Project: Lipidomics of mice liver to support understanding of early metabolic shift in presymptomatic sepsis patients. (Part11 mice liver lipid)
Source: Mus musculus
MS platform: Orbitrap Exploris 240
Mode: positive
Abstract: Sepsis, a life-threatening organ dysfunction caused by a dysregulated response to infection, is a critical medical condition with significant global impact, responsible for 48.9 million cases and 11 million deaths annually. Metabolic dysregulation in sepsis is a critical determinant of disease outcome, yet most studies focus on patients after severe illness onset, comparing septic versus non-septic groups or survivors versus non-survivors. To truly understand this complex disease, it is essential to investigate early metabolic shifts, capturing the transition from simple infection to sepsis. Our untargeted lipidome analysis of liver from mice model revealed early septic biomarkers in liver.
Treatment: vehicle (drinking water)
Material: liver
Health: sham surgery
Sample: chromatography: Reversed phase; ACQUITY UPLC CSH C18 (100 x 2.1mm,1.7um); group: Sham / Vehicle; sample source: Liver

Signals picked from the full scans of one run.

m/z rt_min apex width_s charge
398.762 7.54 2.4e6 10 -
1173.845 7.54 1.7e6 7 -
831.656 7.54 1.1e6 12 -
1150.344 7.55 1.5e6 9 -
778.547 7.56 3.8e6 8 -
759.429 7.56 2.1e6 4 -
227.450 7.56 1.2e6 10 -
803.056 7.56 1.2e6 7 -
770.061 7.58 4.4e6 10 2
811.538 7.59 2.6e6 7 -
1148.336 7.60 4.7e6 7 2
671.152 7.61 3.0e6 9 1
843.523 7.61 2.0e6 11 -
798.530 7.61 1.8e6 8 -
1190.821 7.61 1.8e6 8 -
802.244 7.61 1.5e6 5 -
399.264 7.61 1.2e6 10 -
1156.321 7.62 3.8e6 8 -
1159.336 7.62 2.3e6 8 2
1157.829 7.62 2.1e6 8 -
711.205 7.62 9.5e5 5 -
820.276 7.63 1.5e6 8 -
1221.810 7.63 8.2e5 3 -
686.180 7.63 7.6e5 5 -
781.055 7.64 2.6e6 7 -
1198.313 7.64 1.2e6 5 2
842.521 7.65 3.0e6 11 -
819.282 7.65 2.1e6 6 -
1182.332 7.65 1.7e6 5 2
745.258 7.65 1.3e6 9 -
781.187 7.67 1.7e6 6 1
746.255 7.67 1.1e6 7 -
1207.834 7.67 8.4e5 4 -
846.536 7.67 8.1e5 7 -
914.528 7.68 1.1e6 5 -
1161.851 7.68 7.5e5 5 -
227.447 7.68 4.2e5 3 -
818.276 7.69 2.8e6 8 -
848.544 7.69 2.0e6 18 -
797.161 7.69 1.6e6 7 1
1173.343 7.69 9.3e5 4 -
791.055 7.69 8.2e5 6 -
942.533 7.69 6.6e5 7 -
1197.332 7.69 4.7e5 5 -
690.509 7.70 1.5e6 9 1
783.186 7.70 1.0e6 5 -
804.557 7.70 9.4e5 12 -
1195.837 7.70 8.3e5 5 -
1208.341 7.70 6.0e5 8 -
865.531 7.71 6.1e5 9 -
793.555 7.72 1.0e6 8 -
830.566 7.72 1.0e6 19 -
1000.272 7.73 4.6e5 7 -
1002.264 7.73 4.6e5 3 -
936.526 7.73 3.8e5 4 -
874.558 7.74 1.0e6 12 1
783.071 7.74 5.3e5 8 -
836.195 7.74 3.9e5 4 -
728.267 7.75 4.4e6 9 -
794.062 7.75 7.7e5 11 -
968.541 7.75 7.2e5 14 -
1208.846 7.75 6.6e5 6 2
838.050 7.75 3.4e5 4 -
688.215 7.76 1.3e6 10 1
742.280 7.76 8.4e5 9 -
411.770 7.76 7.3e5 8 2
816.591 7.76 5.9e5 8 -
717.588 7.77 5.4e5 8 -
299.062 7.77 5.0e5 5 -
940.544 7.79 7.5e5 12 -
1221.854 7.79 7.5e5 7 -
804.061 7.79 7.4e5 5 -
842.567 7.79 7.3e5 10 -
629.194 7.79 3.9e5 8 -
721.159 7.79 3.9e5 5 -
274.274 7.79 3.0e5 7 -
729.267 7.80 2.8e6 8 1
868.539 7.80 1.4e6 14 1
816.553 7.80 1.2e6 8 1
857.673 7.80 7.3e5 7 -
789.597 7.80 7.2e5 8 -
1173.818 7.80 6.3e5 6 -
864.526 7.80 6.2e5 15 -
788.547 7.80 5.7e5 5 -
355.070 7.80 5.3e5 7 -
853.229 7.81 4.3e6 8 -
782.029 7.81 1.5e6 7 -
593.159 7.81 1.4e6 6 1
807.066 7.81 1.2e6 10 -
360.363 7.81 7.3e5 18 -
843.574 7.81 6.7e5 8 -
891.545 7.82 8.7e5 10 -
894.275 7.82 7.6e5 10 -
743.280 7.82 6.2e5 7 -
1160.810 7.82 4.7e5 8 -
941.547 7.82 4.1e5 13 -
1498.083 7.82 3.7e5 8 -
795.572 7.83 1.4e6 9 2
909.294 7.83 1.2e6 7 -
803.555 7.83 8.7e5 9 -
